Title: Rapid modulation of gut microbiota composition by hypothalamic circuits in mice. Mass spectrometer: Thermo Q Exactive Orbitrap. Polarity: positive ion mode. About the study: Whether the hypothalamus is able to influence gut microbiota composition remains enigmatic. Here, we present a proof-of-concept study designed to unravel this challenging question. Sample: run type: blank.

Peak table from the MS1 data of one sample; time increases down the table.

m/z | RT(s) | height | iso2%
187.0865 | 1704 | 2.0e4 | -
127.0613 | 1704 | 1.8e4 | -
67.0418 | 1707 | 3.8e5 | -
76.0393 | 1707 | 3.4e5 | -
61.0399 | 1707 | 2.6e5 | -
84.0442 | 1707 | 1.1e5 | -
114.0619 | 1707 | 4.6e4 | -
140.0706 | 1707 | 3.2e4 | -
822.7513 | 1707 | 3.0e4 | -
160.0968 | 1707 | 2.9e4 | -
159.1240 | 1707 | 2.7e4 | -
305.8050 | 1707 | 2.4e4 | -
224.1854 | 1707 | 2.2e4 | -
162.1124 | 1707 | 2.2e4 | -
158.0925 | 1707 | 2.2e4 | -
307.2819 | 1707 | 2.1e4 | -
156.0654 | 1707 | 2.0e4 | -
142.9386 | 1707 | 1.9e4 | -
174.1240 | 1707 | 1.7e4 | -
60.0810 | 1710 | 2.5e5 | -
406.2947 | 1710 | 4.8e4 | -
263.0240 | 1710 | 2.3e4 | -
203.8619 | 1710 | 2.3e4 | -
192.1017 | 1710 | 2.2e4 | -
184.1080 | 1710 | 2.2e4 | -
79.0303 | 1710 | 2.1e4 | -
192.1383 | 1710 | 1.8e4 | -
85.0671 | 1714 | 1.1e5 | -
148.0604 | 1714 | 5.0e4 | -
185.0920 | 1714 | 3.2e4 | -
196.1080 | 1714 | 2.7e4 | -
216.1957 | 1714 | 2.5e4 | -
150.0912 | 1714 | 2.4e4 | -
251.9097 | 1714 | 2.2e4 | -
139.0947 | 1714 | 1.8e4 | -
139.1227 | 1714 | 1.8e4 | -
121.0589 | 1714 | 1.6e4 | -
130.0498 | 1717 | 3.5e5 | -
110.0200 | 1717 | 1.8e5 | -
227.9562 | 1717 | 7.2e4 | -
521.5116 | 1717 | 4.7e4 | -
256.2632 | 1717 | 3.9e4 | -
95.0850 | 1717 | 2.7e4 | -
240.1439 | 1717 | 2.6e4 | -
106.0685 | 1717 | 2.4e4 | -
145.1083 | 1717 | 2.1e4 | -
177.1021 | 1717 | 2.1e4 | -
172.1079 | 1717 | 1.9e4 | -
72.0808 | 1720 | 3.4e5 | -
62.0603 | 1720 | 2.1e5 | -
84.0441 | 1720 | 1.1e5 | -
186.9299 | 1720 | 1.1e5 | -
225.9594 | 1720 | 1.0e5 | -
114.0550 | 1720 | 6.0e4 | -
95.0636 | 1720 | 5.6e4 | -
409.3138 | 1720 | 5.6e4 | -
110.0600 | 1720 | 5.0e4 | -
390.2997 | 1720 | 4.8e4 | -
90.0942 | 1720 | 4.5e4 | -
82.0652 | 1720 | 3.0e4 | -
211.1075 | 1720 | 2.9e4 | -
112.0757 | 1720 | 2.6e4 | -
187.1263 | 1720 | 2.6e4 | -
197.1283 | 1720 | 2.5e4 | -
283.1033 | 1720 | 2.3e4 | -
133.0794 | 1720 | 2.2e4 | -
848.7680 | 1720 | 2.1e4 | -
297.2418 | 1720 | 2.1e4 | -
163.0864 | 1720 | 2.0e4 | -
120.0948 | 1720 | 1.7e4 | -
83.0805 | 1723 | 3.6e5 | -
184.9329 | 1723 | 1.6e5 | -
83.0417 | 1723 | 8.1e4 | -
152.0705 | 1723 | 8.0e4 | -
196.9097 | 1723 | 6.5e4 | -
220.9774 | 1723 | 3.8e4 | -
156.0767 | 1723 | 3.2e4 | -
200.1028 | 1723 | 2.9e4 | -
228.1340 | 1723 | 2.8e4 | -
167.0563 | 1723 | 2.5e4 | -
233.9708 | 1723 | 2.4e4 | -
162.0762 | 1723 | 2.4e4 | -
205.0970 | 1723 | 2.4e4 | -
68.0451 | 1723 | 2.3e4 | -
142.0975 | 1723 | 2.2e4 | -
126.1277 | 1723 | 2.2e4 | -
101.0726 | 1723 | 2.1e4 | -
391.2836 | 1723 | 2.1e4 | -
145.9791 | 1723 | 2.1e4 | -
215.1253 | 1723 | 2.0e4 | -
144.1382 | 1723 | 2.0e4 | -
231.1700 | 1723 | 1.9e4 | -
169.0606 | 1723 | 1.8e4 | -
250.1776 | 1723 | 1.7e4 | -
61.0399 | 1726 | 3.0e5 | -
66.0340 | 1726 | 2.1e5 | -
198.9067 | 1726 | 6.0e4 | -
208.1332 | 1726 | 2.7e4 | -
348.3104 | 1726 | 2.7e4 | -
156.1019 | 1726 | 2.2e4 | -
393.2967 | 1726 | 2.2e4 | -
81.0251 | 1730 | 6.0e4 | -
80.0326 | 1730 | 3.5e4 | -
172.0967 | 1730 | 2.2e4 | -
82.0527 | 1733 | 8.2e4 | -
158.1539 | 1733 | 3.7e4 | -
154.0610 | 1733 | 3.7e4 | -
152.0585 | 1733 | 3.0e4 | -
292.2265 | 1733 | 3.0e4 | -
183.1127 | 1733 | 2.7e4 | -
111.0441 | 1733 | 2.2e4 | -
146.0600 | 1733 | 1.9e4 | -
130.0499 | 1736 | 3.5e5 | -
83.0805 | 1736 | 3.3e5 | -
85.0606 | 1736 | 5.8e4 | -
102.0662 | 1736 | 5.5e4 | -
148.1119 | 1736 | 2.7e4 | -
400.3204 | 1736 | 2.6e4 | -
170.0811 | 1736 | 2.4e4 | -
84.0442 | 1739 | 1.2e5 | -
354.2787 | 1739 | 2.0e4 | -
156.0654 | 1742 | 1.9e4 | -
66.0340 | 1749 | 1.9e5 | -
113.0345 | 1749 | 5.8e4 | -
171.1126 | 1749 | 3.0e4 | -
355.2832 | 1749 | 2.8e4 | -
127.0613 | 1749 | 2.3e4 | -
307.8022 | 1749 | 1.7e4 | -
72.0808 | 1755 | 2.7e5 | -
280.2631 | 1755 | 4.1e4 | -
142.0611 | 1755 | 2.6e4 | -
118.9854 | 1755 | 1.5e4 | -
83.0400 | 1758 | 3.3e5 | -
132.0768 | 1758 | 1.2e5 | -
81.0649 | 1758 | 4.2e4 | -
114.0336 | 1758 | 2.0e4 | -
355.3398 | 1758 | 1.9e4 | -
138.9952 | 1758 | 1.9e4 | -
146.1368 | 1758 | 1.8e4 | -
162.0760 | 1758 | 1.8e4 | -
850.7834 | 1758 | 1.5e4 | -
79.9898 | 1761 | 3.8e5 | -
83.0805 | 1761 | 3.3e5 | -
101.0709 | 1761 | 9.3e4 | -
96.0574 | 1761 | 7.4e4 | -
369.3510 | 1761 | 4.4e4 | -
82.0653 | 1761 | 2.5e4 | -
118.0654 | 1761 | 2.2e4 | -
79.0304 | 1761 | 2.1e4 | -
137.0509 | 1761 | 2.1e4 | -
184.1081 | 1761 | 1.9e4 | -
115.1229 | 1761 | 1.8e4 | -
198.1489 | 1761 | 1.7e4 | -
214.1186 | 1761 | 1.7e4 | -
142.1169 | 1765 | 2.5e4 | -
126.1277 | 1765 | 2.2e4 | -
139.1228 | 1765 | 2.1e4 | -
199.1077 | 1765 | 1.9e4 | -
200.1393 | 1765 | 1.9e4 | -
169.0606 | 1765 | 1.8e4 | -
61.0844 | 1765 | 1.7e4 | -
183.9960 | 1765 | 1.4e4 | -
83.0399 | 1768 | 3.4e5 | -
84.0443 | 1768 | 1.0e5 | -
83.0724 | 1768 | 5.4e4 | -
207.1591 | 1768 | 2.7e4 | -
202.1800 | 1768 | 2.2e4 | -
480.3685 | 1768 | 2.1e4 | -
200.1029 | 1768 | 1.9e4 | -
369.2628 | 1768 | 1.8e4 | -
282.1002 | 1768 | 1.3e4 | -
61.0399 | 1771 | 2.4e5 | -
441.3394 | 1771 | 1.5e4 | -
283.1032 | 1774 | 1.8e4 | -
168.1131 | 1774 | 1.8e4 | -
384.3464 | 1774 | 1.7e4 | -
79.9898 | 1777 | 3.9e5 | -
503.5008 | 1777 | 2.6e4 | -
140.1070 | 1777 | 2.2e4 | -
164.1069 | 1777 | 2.2e4 | -
137.9483 | 1777 | 1.7e4 | -
129.1044 | 1777 | 1.5e4 | -
189.1021 | 1777 | 1.3e4 | -
348.3102 | 1777 | 1.3e4 | -
82.0526 | 1780 | 1.1e5 | -
225.1958 | 1780 | 1.8e4 | -
74.0713 | 1780 | 1.8e4 | -
146.0925 | 1780 | 1.7e4 | -
128.1433 | 1780 | 1.7e4 | -
372.2893 | 1784 | 3.5e4 | -
142.0975 | 1784 | 1.8e4 | -
130.0651 | 1784 | 1.8e4 | -
109.0760 | 1784 | 1.5e4 | -
138.1026 | 1784 | 1.3e4 | -
148.1120 | 1787 | 1.7e4 | -
197.0920 | 1790 | 1.4e4 | -
105.0451 | 1790 | 1.3e4 | -
338.2531 | 1793 | 1.8e4 | -
137.0509 | 1797 | 2.3e4 | -
169.1334 | 1797 | 2.1e4 | -
